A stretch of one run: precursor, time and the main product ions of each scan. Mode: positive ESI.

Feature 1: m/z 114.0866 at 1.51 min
ABUNDANT: 114.0935
LESS ABUNDANT: 113.0542 114.0581 114.1835 114.2532
LOW ABUNDANCE: 114.2204 114.3262

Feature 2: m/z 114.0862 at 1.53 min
ABUNDANT: 97.0312

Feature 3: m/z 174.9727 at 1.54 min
ABUNDANT: 133.9768 156.9770
LESS ABUNDANT: 92.9478 106.9896 125.0072 138.9654 146.9612 158.9765 164.9572 170.9483

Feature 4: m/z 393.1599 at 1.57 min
ABUNDANT: 239.0780 257.1848 259.8713 318.8471 320.8961 329.1759 354.8855 356.8652 358.8724 374.8871 390.8784 391.2424
LESS ABUNDANT: 264.1248 272.8943 283.8041 321.0052 343.8950 356.8919

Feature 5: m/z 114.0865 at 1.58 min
ABUNDANT: 114.0895
LESS ABUNDANT: 91.0549 94.5113

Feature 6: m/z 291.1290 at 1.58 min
ABUNDANT: 205.1581 234.8988 251.0832 251.1535 254.9194 269.9130
LESS ABUNDANT: 231.0906 265.0943 276.8114 288.2174
LOW ABUNDANCE: 174.8926

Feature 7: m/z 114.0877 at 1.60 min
ABUNDANT: 114.0919
LESS ABUNDANT: 113.9625 114.1319

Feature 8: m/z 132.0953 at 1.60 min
ABUNDANT: 132.0987
LESS ABUNDANT: 113.9604 113.9816 116.0743

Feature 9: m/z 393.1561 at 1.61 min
ABUNDANT: 238.0333 254.1545 279.0955 280.8674 299.8365 300.8813 310.9889 345.1875 354.8617 356.8656 361.1428 361.2154 371.9061 374.9016 375.2759 375.8913
LESS ABUNDANT: 316.1880 363.3651

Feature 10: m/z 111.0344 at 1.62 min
ABUNDANT: 88.0238
LESS ABUNDANT: 79.0147 97.0279

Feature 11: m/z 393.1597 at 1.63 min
ABUNDANT: 297.2227 303.0843 331.0392 361.1404 372.2325 372.9277 386.9641
LESS ABUNDANT: 145.0896 327.1651 373.8802

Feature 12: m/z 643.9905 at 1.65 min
ABUNDANT: 369.8228 373.8774 430.8586 476.4250 519.3572 578.8002 600.7236 624.0487
LESS ABUNDANT: 313.2187 464.8721 486.8067 510.7772 580.7854 600.7938 606.7718 623.3168 624.7700

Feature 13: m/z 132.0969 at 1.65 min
ABUNDANT: 132.0995
LESS ABUNDANT: 86.0981
LOW ABUNDANCE: 113.9635 125.9968

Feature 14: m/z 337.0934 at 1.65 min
ABUNDANT: 254.8816 291.9894 302.9161 307.8958 329.8795
LESS ABUNDANT: 129.1672 252.8701 262.9041 335.2403

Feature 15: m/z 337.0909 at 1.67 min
ABUNDANT: 87.0409 209.1127 261.1060 277.9044 300.9265 301.1311 302.8871 335.2430
LESS ABUNDANT: 147.8120 213.1892 318.8224 324.6864 335.1793

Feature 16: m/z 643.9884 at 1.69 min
ABUNDANT: 386.8849 463.8918 468.1377 485.3236 522.7692 545.7780 623.0586
LESS ABUNDANT: 256.8773 276.2225 362.3745 388.8237 416.7990 429.8209 546.1058 568.8527 607.7641 609.7975

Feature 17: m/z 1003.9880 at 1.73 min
ABUNDANT: 943.9949
LESS ABUNDANT: 527.9243 575.9333 759.9569 803.0252 912.7419 943.9153 944.4467 945.0032 945.0655
LOW ABUNDANCE: 222.0381 531.9822 773.1267 789.9858 796.6942 815.6470 845.6782 852.6193 901.9875 922.0126 945.7349 945.9876 949.8976

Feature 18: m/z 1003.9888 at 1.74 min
ABUNDANT: 943.9975 944.9960
LESS ABUNDANT: 157.0533 613.0546 677.9938 755.1845 946.0131 948.3514
LOW ABUNDANCE: 223.8833 249.9439 523.2084 675.9484 770.2083 776.3104 901.7136 935.9647 946.8430

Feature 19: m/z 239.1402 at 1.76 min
ABUNDANT: 89.0597 95.0822 151.1010 179.1271
LESS ABUNDANT: 177.1155 193.1552 221.0970 232.9407

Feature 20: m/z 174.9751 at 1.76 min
ABUNDANT: 156.9697
LESS ABUNDANT: 151.0401 153.9572 154.0539
LOW ABUNDANCE: 87.8816 150.0452

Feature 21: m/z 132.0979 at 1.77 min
ABUNDANT: 86.0994 113.9607
LESS ABUNDANT: 97.9882 114.0603

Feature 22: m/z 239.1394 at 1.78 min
ABUNDANT: 133.0824
LESS ABUNDANT: 89.0613 109.0987 124.0557 177.1123 181.1844 185.1366 195.1388 221.0345 221.1113
LOW ABUNDANCE: 145.0997

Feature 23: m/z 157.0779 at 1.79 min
ABUNDANT: 115.9703 120.9810 133.9820
LESS ABUNDANT: 87.0889 95.0832

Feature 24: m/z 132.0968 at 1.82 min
ABUNDANT: 132.1006
LESS ABUNDANT: 86.0974 101.0208 113.0583
LOW ABUNDANCE: 113.9569

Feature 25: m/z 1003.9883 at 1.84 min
ABUNDANT: 943.9909
LESS ABUNDANT: 412.5021 646.2717 692.8638 724.1852 743.6890 825.1155 924.8237 944.9797 947.0460
LOW ABUNDANCE: 112.9093 387.4438 401.0631 448.1392 660.8608 684.8513 809.0536 809.5919 823.6708 853.7584 943.5549 943.8694 945.5206

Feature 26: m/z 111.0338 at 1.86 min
ABUNDANT: 79.0136 87.0039

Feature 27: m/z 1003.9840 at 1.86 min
ABUNDANT: 943.9883
LESS ABUNDANT: 944.9808 945.0238
LOW ABUNDANCE: 185.0810 227.0739 654.7371 699.8304 717.1957 789.9772 820.2687 921.6417 943.9172 945.1617

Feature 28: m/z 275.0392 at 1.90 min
ABUNDANT: 195.1312 226.0753 234.9485
LESS ABUNDANT: 194.0791 209.0599 214.9134 235.9579 251.0342 252.9604 257.2472 257.9684

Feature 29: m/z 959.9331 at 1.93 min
ABUNDANT: 440.2402 652.6930 789.9907 922.0106 957.9710
LESS ABUNDANT: 191.7955 353.6687 513.3865 517.2781 755.6622 876.6134 913.1869 950.0091 957.7566

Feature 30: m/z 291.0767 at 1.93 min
ABUNDANT: 123.0430 139.0387
LESS ABUNDANT: 123.0676 124.0486 133.0653 147.0441 159.0184 165.0559 189.0521 193.0453 205.0974 207.0671 272.1433
LOW ABUNDANCE: 96.0567 218.8848 260.1163

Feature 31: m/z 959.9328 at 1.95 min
ABUNDANT: 342.9214 467.8892 601.9370 665.7572 676.8120 707.9978 718.7267 940.9771 949.9756
LESS ABUNDANT: 165.1683 441.4764 606.8245 614.4812 677.9620 787.6294 826.6636 926.7877

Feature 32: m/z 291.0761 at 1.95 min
ABUNDANT: 139.0391
LESS ABUNDANT: 119.0526 123.0443 140.0461 147.0392 151.0364 161.0589 165.0563 166.0579 207.0668 241.8756 242.9073 248.1728 250.0002 273.2344 289.1603
LOW ABUNDANCE: 102.1334 124.0800 179.0882 188.0692 207.9833 249.0822

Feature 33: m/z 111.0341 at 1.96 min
ABUNDANT: 88.0220 99.0134 100.0337

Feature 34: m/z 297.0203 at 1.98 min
ABUNDANT: 248.9405
LESS ABUNDANT: 145.1895 215.1197

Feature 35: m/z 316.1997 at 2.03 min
ABUNDANT: 151.0127 173.9950 184.1333 184.1478 216.1263 225.9973 257.9710 278.0667 290.9039
LESS ABUNDANT: 143.8793 298.1873

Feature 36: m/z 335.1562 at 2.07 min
ABUNDANT: 85.0997 120.0571 136.0588 137.0704 151.0585 158.1156 163.0252 167.0734 255.9868 281.0574 284.0240 297.8748 307.1717 313.0898 316.8838 333.1914
LESS ABUNDANT: 227.2424 315.9351

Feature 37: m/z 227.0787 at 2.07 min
ABUNDANT: 131.0341 151.0376 182.0536 182.9922 184.9775 189.0568 192.0387 215.0259
LESS ABUNDANT: 95.0853 100.9907 161.0066 167.0442 169.0323 181.0338 184.0280 197.0122 207.0530 209.0209
LOW ABUNDANCE: 145.0125

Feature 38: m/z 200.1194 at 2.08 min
ABUNDANT: 154.1187
LESS ABUNDANT: 84.9604 141.0948 176.0136

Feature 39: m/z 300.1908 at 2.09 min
ABUNDANT: 283.1738
LESS ABUNDANT: 133.0841 284.1747
LOW ABUNDANCE: 90.0517 99.0405 134.0871 177.1100 195.1146 238.9493 240.2053 243.0663 265.1675 290.9326

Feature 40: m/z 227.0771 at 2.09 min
ABUNDANT: 97.0246 130.0178 131.0355 137.0229 151.0370 158.0416 158.1139 160.9976 165.0142 183.0311 186.0096 200.1521 202.9992 207.0530 209.1526 211.0787 215.0290 216.9683 225.0998
LESS ABUNDANT: 161.9948 184.9702 202.8829 206.0359

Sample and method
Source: Homo sapiens
Acquired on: maXis
Study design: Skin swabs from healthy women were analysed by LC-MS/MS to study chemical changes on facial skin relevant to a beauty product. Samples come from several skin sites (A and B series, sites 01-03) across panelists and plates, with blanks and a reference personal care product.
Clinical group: healthy
Method: C18 reverse phase, ESI positive, maXis
Extract: ethanol-water 1:1
Material: facial skin swab
Title: Shiseido skin samples
Repository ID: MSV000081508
